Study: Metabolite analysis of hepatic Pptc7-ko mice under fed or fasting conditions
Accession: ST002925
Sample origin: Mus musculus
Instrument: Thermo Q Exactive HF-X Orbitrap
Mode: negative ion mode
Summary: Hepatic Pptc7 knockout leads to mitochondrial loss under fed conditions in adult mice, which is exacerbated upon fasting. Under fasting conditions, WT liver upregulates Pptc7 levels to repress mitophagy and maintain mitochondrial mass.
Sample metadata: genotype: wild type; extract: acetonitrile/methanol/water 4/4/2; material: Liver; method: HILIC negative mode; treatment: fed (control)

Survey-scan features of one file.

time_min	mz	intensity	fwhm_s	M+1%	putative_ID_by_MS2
0.49	374.2446	2.2e9	3	23
0.49	434.2656	2.3e8	3	25
0.49	417.2503	2.9e7	3	26
0.49	296.0993	2.7e7	2	11
0.49	295.1152	2.4e7	2	-
0.49	244.1010	1.8e7	2	-
0.49	211.1334	1.3e7	3	-
0.49	373.7755	1.3e7	2	52
0.49	283.1102	1.3e7	2	-
0.49	749.4970	1.1e7	2	-
0.49	236.0958	1.0e7	2	-
0.49	374.7075	9.8e6	2	-
0.49	419.2110	7.6e6	2	-
0.49	499.3099	6.1e6	4	39
0.49	388.1552	6.0e6	2	-
0.49	358.2122	5.7e6	2	-
0.49	374.7228	5.3e6	2	-
0.50	377.0696	1.6e8	3	21
0.50	333.9880	3.9e7	3	12	C11H12NO5S3-
0.50	350.2004	1.9e7	2	19
0.50	239.0593	1.5e7	4	-
0.50	410.2210	1.4e7	4	23
0.50	221.1542	1.2e7	2	15
0.50	223.0278	1.1e7	4	-
0.50	750.4068	1.1e7	2	38
0.50	312.0766	1.1e7	2	-
0.50	665.2145	1.1e7	3	43
0.50	197.0965	9.2e6	2	-
0.50	275.1684	7.4e6	2	-
0.50	271.0822	5.5e6	2	-
0.50	289.9619	7.0e8	3	8
0.50	165.9782	2.1e8	3	7
0.50	172.9571	4.2e7	31	-
0.50	276.0697	1.6e7	2	-
0.50	252.0366	1.1e7	3	10
0.50	448.2735	1.0e7	5	26
0.50	154.9464	9.6e6	5	-
0.50	82.9531	9.1e6	3	-
0.50	96.9590	7.5e6	4	-
0.50	232.9786	6.8e6	5	-
0.50	134.0060	6.8e6	3	-
0.50	242.0818	5.9e6	2	-
0.50	254.9607	5.5e6	31	-
0.51	678.4847	6.9e7	2	43
0.51	434.2374	5.3e7	2	28
0.51	676.4690	3.6e7	3	43
0.51	280.1221	3.6e7	2	-
0.51	351.0539	2.4e7	3	19
0.51	385.2358	1.9e7	2	-
0.51	717.4370	1.4e7	2	-
0.51	399.2203	1.1e7	4	-
0.51	383.2201	8.0e6	2	-
0.51	397.2049	7.0e6	5	-
0.51	507.1900	5.9e6	3	-
0.52	299.2013	5.7e8	2	22
0.52	303.2326	3.8e8	2	21
0.52	301.2170	2.4e8	4	21
0.52	473.2176	9.0e7	2	28
0.52	432.2209	8.8e7	2	27
0.52	674.4534	3.7e7	3	-
0.52	386.2369	2.8e7	3	-
0.52	388.2524	2.4e7	2	-
0.52	309.2795	2.1e7	2	-
0.52	208.1006	1.6e7	2	-
0.52	351.2206	1.5e7	3	20
0.52	318.0108	1.3e7	3	-
0.52	656.5008	1.2e7	2	37
0.52	381.2044	1.1e7	2	36
0.52	239.1285	1.1e7	2	-
0.52	267.1136	1.1e7	2	-
0.52	349.0020	8.9e6	4	15
0.52	456.2024	8.1e6	2	-
0.52	410.2371	8.0e6	2	22
0.52	658.5152	6.3e6	2	40
0.52	390.2686	6.2e6	2	-
0.52	195.1383	6.0e6	2	-
0.52	715.4198	5.9e6	2	-
0.52	408.2207	5.8e6	2	-
0.52	449.1734	5.8e6	2	-
0.52	395.1889	5.6e6	2	-
0.53	327.2326	8.7e8	2	24
0.53	281.2483	5.2e8	2	21
0.53	279.2326	2.6e8	2	20
0.53	283.2639	2.4e8	2	20
0.53	329.2483	8.4e7	2	-
0.53	305.2482	4.0e7	2	-
0.53	400.2158	2.6e7	2	-
0.53	362.2367	2.3e7	2	-
0.53	307.1911	1.9e7	2	-
0.53	360.2209	1.4e7	2	-
0.53	402.2317	9.8e6	2	-
0.53	330.1739	7.9e6	2	-
0.53	356.1899	7.4e6	2	-
0.53	269.2485	7.0e6	2	-
0.53	363.2516	6.5e6	3	-
0.53	384.2216	5.5e6	2	-
0.53	377.2360	5.3e6	2	-
0.54	273.9848	9.2e8	3	9	C9H8NO5S2-
0.54	255.2326	4.5e8	2	17
0.54	253.2170	6.7e7	2	16
0.54	277.2169	3.2e7	2	20
0.54	172.9905	2.6e7	4	7	C6H6O4S [M-H]-
0.54	227.2011	1.9e7	2	-
0.54	193.0862	1.3e7	2	-
0.54	354.1741	1.2e7	2	-
0.54	669.4365	8.5e6	2	-
0.54	332.1897	8.5e6	2	-
0.54	374.2003	7.7e6	2	-
0.54	241.2169	6.5e6	2	-
0.54	315.1962	6.1e6	2	-
0.54	225.1856	5.6e6	2	-
0.54	337.2359	5.6e6	3	-
0.55	358.9622	1.5e7	2	-
0.55	297.2432	1.2e7	2	-
0.55	197.9625	1.1e7	3	-
0.55	344.1534	7.9e6	2	-
0.55	363.0177	7.5e6	3	-
0.55	199.1697	7.2e6	2	-
0.56	112.9845	5.4e9	3	2
0.56	226.9779	1.9e8	2	5
0.56	248.9600	1.8e8	3	5
0.56	150.0009	1.2e8	2	7
0.56	68.9946	8.5e7	3	-
0.56	384.9348	2.8e7	2	-
0.56	154.9728	1.8e7	3	-
0.56	520.9095	1.7e7	2	-
0.56	372.1845	1.1e7	3	-
0.56	264.9339	9.0e6	2	-
0.56	333.0071	8.8e6	4	-
0.56	736.5185	6.0e6	2	-
0.56	395.2433	5.9e6	3	-
0.56	321.0435	3.4e8	3	16
0.56	200.9889	1.4e7	2	-
0.56	202.0536	1.3e7	2	-
0.56	492.2783	7.8e6	3	-
0.57	514.2836	2.2e9	2	29
0.57	885.5495	8.3e7	2	51
0.57	857.5184	1.8e7	2	-
0.57	129.0547	1.3e7	3	-
0.57	529.2835	7.4e6	2	-
0.57	480.2782	6.4e6	2	-
0.58	293.1756	7.5e6	2	-
0.58	385.2231	6.5e6	2	-
0.58	501.3218	6.2e6	2	-
0.58	405.2644	5.9e6	2	-
0.59	297.1340	2.9e7	3	-	C15H21O6-
0.59	357.1552	8.6e6	3	-
0.60	374.2445	2.0e7	4	-
0.61	141.0159	1.0e8	5	5
0.61	194.9879	1.4e7	9	6
0.61	596.2873	1.2e7	5	28
0.61	488.2375	7.1e6	4	29
0.63	197.9625	9.3e6	8	-
0.64	188.9855	5.0e7	3	5	C6H5O5S-
0.64	762.5077	3.3e7	6	48	PE 38:6, C43H74NO8P [M-H]-
0.64	764.5218	1.3e7	6	40
0.64	788.5233	1.2e7	5	47
0.64	766.5388	1.1e7	6	42
0.64	834.5288	1.0e7	4	51
0.64	738.5078	9.3e6	7	49	PE 36:4, C41H74NO8P [M-H]-
0.64	886.5531	8.1e6	4	-
0.64	810.5295	7.8e6	4	54
0.64	806.4977	5.4e6	4	44
0.68	273.9847	1.5e8	4	9	C9H8NO5S2-
0.69	112.9846	1.4e9	5	2
0.69	68.9946	2.0e7	5	-
0.71	100.9326	7.2e6	9	-
0.71	130.9432	6.1e6	8	-
0.73	321.0436	1.4e8	4	16
0.74	200.9891	1.6e7	4	4
0.74	337.0385	7.4e6	5	18
0.75	146.9650	3.5e7	11	-
0.76	353.0334	8.1e6	3	18
0.77	156.9449	5.8e6	4	-
0.79	293.1757	5.7e6	3	19
0.80	172.9571	3.5e7	56	-
0.80	501.3223	1.6e7	4	34
0.80	154.9465	8.2e6	56	-
0.86	232.8589	3.1e7	5	3
0.86	349.0021	6.8e6	4	16
0.86	253.0174	5.6e6	3	12	C11H9O5S-
0.90	229.0575	3.1e7	3	7	C7H9N4O5-
0.93	146.9075	5.6e6	30	-
0.95	244.8969	7.0e6	4	-
0.96	297.1342	6.7e7	4	16	C15H21O6-
0.96	357.1553	2.0e7	3	18	C17H25O8-
0.97	124.9904	6.9e7	7	2
0.97	96.9590	1.0e7	7	-
1.05	333.0073	1.3e7	4	14
1.05	114.9352	1.1e7	7	-
1.08	496.2738	1.5e7	15	29
1.09	129.0547	1.2e7	9	7	C6H9O3-
1.15	123.9011	7.1e6	32	-
1.16	111.0190	1.3e7	8	4
1.16	114.9353	1.1e7	8	-
1.17	196.0279	1.2e7	18	-	C5H10NO5S-
1.17	134.0462	1.0e7	16	6	C5H4N5-
1.21	82.9531	2.3e7	6	-
1.21	84.9501	8.6e6	6	-
1.24	114.9353	1.4e7	7	3
1.31	110.9570	4.6e7	5	1
1.36	110.9747	6.4e7	5	1
1.40	512.2685	1.0e8	13	30
1.42	212.0017	1.1e8	5	9	C8H6NO4S-
1.44	140.9676	1.0e7	10	2
1.50	498.2893	1.3e8	19	28
1.55	210.0071	8.8e6	14	6	C5H8NO6S-
1.56	279.9951	8.4e6	5	7	C8H10NO6S2-
1.60	143.9905	9.4e6	41	-
1.61	146.9650	8.7e7	37	0
1.61	244.8968	1.6e7	8	-
1.73	114.9352	1.0e7	38	-
1.73	140.9676	9.3e6	5	-	C2H5O3S2-
1.83	156.9625	9.4e7	6	2
1.83	106.9798	1.9e7	8	3
1.89	101.0234	1.5e7	13	-	C4H5O3-
1.89	596.2875	5.9e6	30	31
1.92	121.0284	9.3e6	10	8
1.95	514.2840	3.3e8	20	30
1.98	210.0436	8.7e6	10	-	C6H12NO5S-
2.03	94.9796	5.5e6	39	-
2.08	516.2878	1.0e7	7	-
2.08	885.5495	7.3e6	19	55
2.12	405.2643	9.7e6	7	25
2.15	117.0547	2.4e7	17	6
2.21	116.9275	2.1e7	29	-
2.22	172.0971	5.8e6	30	11
2.23	232.9242	1.5e8	27	-
2.23	292.8913	7.3e7	14	-
2.23	255.2326	3.0e7	44	17
2.23	292.9456	2.5e7	13	-
2.23	283.2640	1.8e7	37	19
2.23	311.9013	1.6e7	11	-
2.23	234.9212	1.6e7	19	-
2.23	404.0332	1.5e7	8	17
2.23	293.8907	1.5e7	10	-
2.23	434.8608	9.7e6	62	28
2.23	294.8878	9.5e6	13	-
2.23	73.0284	7.3e6	5	-
2.23	131.0340	7.1e6	7	6
2.24	310.9018	7.9e7	10	-
2.24	233.9237	2.3e7	27	11
2.24	370.8683	2.2e7	9	23
2.24	99.0077	1.1e7	9	-	C4H3O3-
2.24	312.8983	9.9e6	10	-
2.25	173.9566	5.9e6	35	-
2.31	154.9464	1.5e7	34	-
2.31	314.9275	1.2e7	56	-
2.37	374.8941	7.0e6	160	23
2.39	134.0462	8.2e7	23	6
2.39	266.0892	1.1e7	22	12
2.39	195.0867	9.1e6	20	-
2.40	326.1103	3.5e7	21	-
2.40	516.2880	1.1e7	20	-
2.46	329.0847	1.2e7	18	10
2.46	208.0643	1.2e7	15	-
2.52	302.0658	7.5e6	11	10
2.56	114.9352	5.6e6	5	-
2.69	117.0547	1.5e7	29	-
2.86	103.0026	6.3e6	25	4
2.87	75.0077	7.9e6	27	3
2.94	512.2685	1.0e8	32	30
3.08	254.9813	2.6e7	20	7	C6H7O9S-
3.20	135.0302	7.2e7	23	6	C5H3N4O-
3.32	306.0577	2.2e7	24	-
3.35	243.0619	5.8e7	22	10
3.36	381.0060	5.5e6	22	-
3.40	168.0327	5.8e6	19	-
3.40	116.9275	5.5e6	196	-
3.45	87.0077	2.9e7	33	4
3.68	140.9854	1.3e7	9	-
4.08	151.0252	1.3e8	26	6	C5H3N4O2-
4.25	228.0093	5.8e6	33	-
4.36	94.9796	8.4e6	39	-
4.66	103.0390	3.3e7	67	-
4.80	270.9457	1.5e7	21	8
4.83	80.9157	1.0e8	22	-
4.84	78.9178	8.9e7	21	-
4.97	129.0183	7.8e6	162	-	C5H5O4-
5.04	173.0082	1.1e7	64	-
5.04	99.0077	6.4e6	111	-
5.29	163.0603	6.1e6	21	7	C6H11O5-
5.31	223.0817	3.0e7	21	-	C8H15O7-
5.34	166.0170	7.3e7	43	-	C4H8NO4S-
6.12	596.2873	6.9e6	59	-
6.17	168.0327	7.1e6	16	-
6.21	516.2880	8.3e6	52	-
6.35	514.2840	1.9e8	60	30
6.36	788.5236	1.2e7	20	52
6.43	790.5380	6.9e6	20	47
6.48	766.5389	2.4e7	16	45
6.48	764.5215	2.0e7	18	42
6.55	762.5081	6.7e7	13	46	PE 38:6, C43H74NO8P [M-H]-
6.59	738.5079	2.2e7	11	46	PE 36:4, C41H74NO8P [M-H]-
6.59	736.4921	5.4e6	11	53	PE 36:5, C41H72NO8P [M-H]-
6.69	254.0150	5.3e7	145	-
6.76	740.5233	1.2e7	10	48	PE 36:3, C41H76NO8P [M-H]-
6.76	742.5386	6.5e6	10	46
6.81	714.5079	1.3e7	7	41	PE 34:2, C39H74NO8P [M-H]-
6.87	143.9904	9.4e6	300	-
6.91	155.0008	7.5e7	337	2
6.91	146.9650	6.1e7	117	-
6.98	172.9571	5.6e7	25	-
6.98	232.9786	8.9e6	24	-
7.01	866.5879	8.3e6	8	41
7.02	883.5341	9.3e6	6	55	PI 38:5, C47H81O13P [M-H]-
7.04	885.5504	7.6e7	5	51
7.06	864.5763	2.6e7	8	56
7.06	868.6065	7.6e6	8	53	C48H87NO10P-
7.08	840.5762	2.6e7	8	50
7.08	857.5186	1.8e7	4	49
7.10	842.5904	1.6e7	5	45
7.10	844.6066	1.5e7	6	47	C46H87NO10P-
7.11	236.0043	2.0e7	50	7
7.11	859.5326	6.7e6	5	50
7.11	814.5607	6.4e6	6	46
7.15	816.5767	5.8e7	5	49	C42H80NO8P [M+CH3COO]-
7.15	742.5393	9.1e6	6	45
7.16	833.5186	6.4e6	3	50	PI 34:2, C43H79O13P [M-H]-
7.19	254.0150	3.9e7	12	7
7.19	232.9242	1.9e7	7	-
7.19	267.0732	1.1e7	5	10
7.34	156.9899	8.1e6	38	5
7.34	890.5914	6.0e6	3	53
7.34	892.6063	5.3e6	3	53
7.35	235.9732	1.9e7	24	6
7.35	145.0496	1.0e7	20	8	C6H9O4-
7.36	864.5761	3.0e7	3	52
7.36	868.6063	6.8e6	4	52	C48H87NO10P-
7.38	840.5759	2.1e7	3	50
7.40	152.0013	8.6e6	7	-	C3H6NO4S-
7.41	842.5897	7.2e6	4	48
7.41	844.6061	6.8e6	3	46	C46H87NO10P-
7.42	124.9903	7.0e7	6	2
7.43	816.5763	3.5e7	3	48	C42H80NO8P [M+CH3COO]-
7.43	144.0655	1.5e7	7	6	C6H10NO3-
7.49	141.0160	1.5e8	38	-
7.49	254.0150	2.9e7	32	7
7.49	217.0024	2.5e7	31	7
7.49	253.0309	8.2e6	8	7
7.49	223.0194	5.9e6	35	-
7.50	236.0043	2.3e7	30	7
7.56	146.9649	8.7e7	32	-
7.58	114.9352	6.8e6	56	-
7.63	142.0193	7.1e6	38	-
7.64	201.0248	1.3e7	30	10
7.64	146.9074	5.7e6	29	-
7.68	185.0423	7.2e6	6	6
7.69	103.0390	6.7e7	7	5
7.75	281.2482	5.3e6	3	21
7.79	174.0011	1.6e7	10	-
7.81	89.0234	1.8e9	5	3
7.81	221.0117	1.0e8	4	4
7.81	201.0374	5.9e7	5	7
7.81	171.0266	3.3e7	8	6
7.81	187.0412	1.8e7	4	7
7.81	179.0552	6.7e6	4	7
7.81	87.0078	6.0e6	5	-
7.86	112.9845	5.5e6	35	-
7.88	578.3460	5.6e6	4	29
7.91	554.3460	1.9e7	4	29
7.91	157.0357	1.7e7	5	5
7.91	480.3091	7.2e6	4	22
7.95	201.0248	1.1e7	10	-
7.97	163.8394	2.4e7	4	-
7.97	165.8364	2.3e7	4	-
7.97	123.9010	1.8e7	38	1
7.97	190.8585	1.3e7	2	-
7.97	192.8556	8.9e6	2	-
7.97	169.8332	5.9e6	3	-
7.98	255.8217	1.8e7	2	-
7.98	257.8188	1.7e7	2	-
7.98	259.8158	5.6e6	2	-
7.98	209.9484	2.9e8	3	12
7.98	182.9293	9.0e7	3	12
7.98	226.9959	7.5e7	4	6
7.98	197.8073	2.4e7	3	2
7.98	195.8102	1.9e7	3	3
7.99	134.8936	2.4e7	3	-
7.99	155.9102	1.8e7	3	-
7.99	157.9073	1.4e7	3	-
7.99	136.8906	8.2e6	3	-
8.00	160.8411	2.7e7	8	3
8.00	164.8353	7.1e6	8	-
8.04	94.9240	1.2e7	7	-
8.05	156.9113	8.3e6	6	-
8.06	128.0343	3.0e7	4	5	C5H6NO3-
8.06	92.9269	1.8e7	7	-
8.06	142.0500	6.6e6	4	8
8.07	208.9340	2.6e7	5	-
8.07	210.9309	1.1e7	5	-
8.08	558.3335	7.1e6	3	28
8.09	134.8645	7.1e7	8	-
8.09	132.8668	6.5e7	8	-
8.09	136.8618	2.4e7	7	-
8.09	116.9714	8.2e6	9	3
8.09	130.9563	6.8e6	7	-
8.09	508.3405	6.1e6	3	30
8.10	226.9958	1.2e8	3	7
8.10	142.9976	5.6e7	6	5	C5H3O5-
